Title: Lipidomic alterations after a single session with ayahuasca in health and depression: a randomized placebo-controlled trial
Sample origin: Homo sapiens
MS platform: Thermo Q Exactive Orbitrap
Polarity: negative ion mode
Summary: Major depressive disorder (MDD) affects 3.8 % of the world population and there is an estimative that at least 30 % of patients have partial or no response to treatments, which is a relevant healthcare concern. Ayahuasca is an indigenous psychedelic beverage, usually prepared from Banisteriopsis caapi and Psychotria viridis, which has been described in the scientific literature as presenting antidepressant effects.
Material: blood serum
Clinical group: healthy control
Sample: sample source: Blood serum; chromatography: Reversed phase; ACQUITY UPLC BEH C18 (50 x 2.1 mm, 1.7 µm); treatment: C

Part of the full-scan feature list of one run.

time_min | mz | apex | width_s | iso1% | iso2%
8.08 | 747.5663 | 1.7e5 | 29 | 56 | -
8.08 | 475.2540 | 1.0e5 | 7 | - | -
8.08 | 178.1237 | 1.0e5 | 10 | - | -
8.08 | 397.3319 | 9.4e4 | 16 | - | -
8.08 | 389.1819 | 8.6e4 | 58 | - | -
8.08 | 301.0107 | 6.6e4 | 3 | - | -
8.09 | 343.1760 | 1.3e5 | 18 | - | -
8.09 | 125.0431 | 1.3e5 | 9 | - | -
8.09 | 737.5371 | 1.1e5 | 7 | - | -
8.09 | 217.1081 | 9.5e4 | 41 | - | -
8.10 | 548.2579 | 2.9e5 | 33 | - | -
8.10 | 425.0541 | 1.5e5 | 4 | - | -
8.10 | 257.1396 | 1.2e5 | 32 | - | -
8.10 | 174.9925 | 1.0e5 | 12 | - | -
8.10 | 431.2284 | 1.0e5 | 31 | - | -
8.10 | 375.2028 | 9.9e4 | 15 | - | -
8.10 | 186.1135 | 9.3e4 | 10 | - | -
8.10 | 415.1978 | 7.3e4 | 24 | - | -
8.10 | 213.1135 | 7.0e4 | 141 | - | -
8.11 | 843.5892 | 3.1e5 | 36 | - | -
8.11 | 681.5787 | 1.4e5 | 10 | - | -
8.11 | 291.0076 | 9.0e4 | 10 | - | -
8.11 | 361.1868 | 7.9e4 | 4 | - | -
8.11 | 459.2613 | 6.0e4 | 5 | - | -
8.13 | 159.1025 | 1.5e5 | 9 | - | -
8.13 | 140.9730 | 1.4e5 | 17 | - | -
8.13 | 178.0954 | 1.3e5 | 30 | - | -
8.13 | 377.0036 | 1.2e5 | 12 | - | -
8.13 | 599.2159 | 1.2e5 | 22 | - | -
8.13 | 789.6132 | 1.0e5 | 9 | - | -
8.13 | 257.2396 | 1.0e5 | 27 | - | -
8.13 | 525.3093 | 9.0e4 | 5 | - | -
8.13 | 158.9889 | 9.0e4 | 7 | - | -
8.13 | 669.5778 | 6.6e4 | 7 | - | -
8.14 | 567.2245 | 2.2e5 | 32 | - | -
8.14 | 201.0769 | 1.2e5 | 35 | - | -
8.14 | 660.5534 | 1.2e5 | 23 | - | -
8.14 | 187.1340 | 1.1e5 | 15 | - | -
8.14 | 275.1502 | 9.2e4 | 7 | - | -
8.14 | 137.0246 | 9.0e4 | 25 | - | -
8.15 | 217.0134 | 2.2e5 | 8 | - | -
8.15 | 465.5682 | 1.6e5 | 4 | - | -
8.15 | 415.2334 | 1.3e5 | 29 | - | -
8.15 | 359.2081 | 8.2e4 | 22 | - | -
8.16 | 597.2181 | 2.2e5 | 64 | - | -
8.16 | 685.6006 | 1.4e5 | 13 | - | -
8.16 | 331.1764 | 1.1e5 | 12 | - | -
8.16 | 445.2428 | 9.7e4 | 11 | - | -
8.16 | 435.8611 | 8.0e4 | 8 | - | -
8.18 | 412.8958 | 1.8e5 | 25 | - | -
8.18 | 122.0329 | 1.3e5 | 27 | - | -
8.18 | 312.2988 | 1.1e5 | 9 | - | -
8.18 | 354.0140 | 1.1e5 | 24 | - | -
8.18 | 440.2505 | 1.1e5 | 5 | - | -
8.18 | 169.0170 | 9.3e4 | 6 | - | -
8.18 | 163.0401 | 9.1e4 | 10 | - | -
8.18 | 225.1133 | 8.9e4 | 9 | - | -
8.19 | 407.2932 | 1.5e5 | 13 | - | -
8.19 | 227.1290 | 1.5e5 | 25 | - | -
8.19 | 241.1445 | 1.2e5 | 34 | - | -
8.19 | 173.0455 | 9.8e4 | 6 | - | -
8.19 | 466.5844 | 9.1e4 | 9 | - | -
8.20 | 379.2521 | 2.0e5 | 44 | - | -
8.20 | 449.0991 | 1.6e5 | 21 | - | -
8.20 | 188.0353 | 1.5e5 | 10 | - | -
8.20 | 838.5603 | 1.0e5 | 5 | - | -
8.20 | 621.2994 | 1.0e5 | 5 | - | -
8.20 | 348.8756 | 9.0e4 | 6 | - | -
8.21 | 113.0609 | 1.5e5 | 16 | - | -
8.21 | 565.2679 | 1.2e5 | 15 | - | -
8.21 | 453.3941 | 8.0e4 | 5 | - | -
8.21 | 256.9462 | 7.6e4 | 10 | - | -
8.24 | 535.4715 | 1.1e5 | 5 | - | -
8.24 | 431.2283 | 1.1e5 | 7 | - | -
8.25 | 228.0454 | 2.0e5 | 40 | - | -
8.25 | 687.5409 | 1.6e5 | 21 | - | -
8.26 | 563.2750 | 1.9e5 | 15 | - | -
8.26 | 375.8944 | 1.3e5 | 36 | - | -
8.26 | 209.0043 | 1.1e5 | 31 | - | -
8.26 | 194.9887 | 1.1e5 | 4 | - | -
8.26 | 595.2755 | 1.1e5 | 5 | - | -
8.26 | 598.2198 | 1.0e5 | 4 | - | -
8.26 | 561.4515 | 1.0e5 | 12 | - | -
8.26 | 330.9467 | 8.1e4 | 6 | - | -
8.26 | 245.1031 | 7.4e4 | 7 | - | -
8.27 | 465.0486 | 2.2e5 | 7 | - | -
8.27 | 387.2032 | 1.6e5 | 40 | - | -
8.27 | 833.5199 | 1.2e5 | 4 | - | -
8.27 | 641.2606 | 1.0e5 | 6 | - | -
8.27 | 346.8786 | 1.0e5 | 6 | - | -
8.29 | 445.2667 | 2.8e5 | 6 | - | -
8.29 | 201.0769 | 1.7e5 | 14 | - | -
8.29 | 301.1658 | 1.4e5 | 16 | - | -
8.29 | 202.9968 | 1.3e5 | 6 | - | -
8.29 | 298.1565 | 1.1e5 | 42 | - | -
8.29 | 276.9427 | 1.1e5 | 4 | - | -
8.29 | 478.9332 | 1.0e5 | 5 | - | -
8.30 | 522.2389 | 2.4e5 | 51 | - | -
8.30 | 183.0330 | 1.4e5 | 13 | - | -
8.30 | 387.3297 | 1.1e5 | 6 | - | -
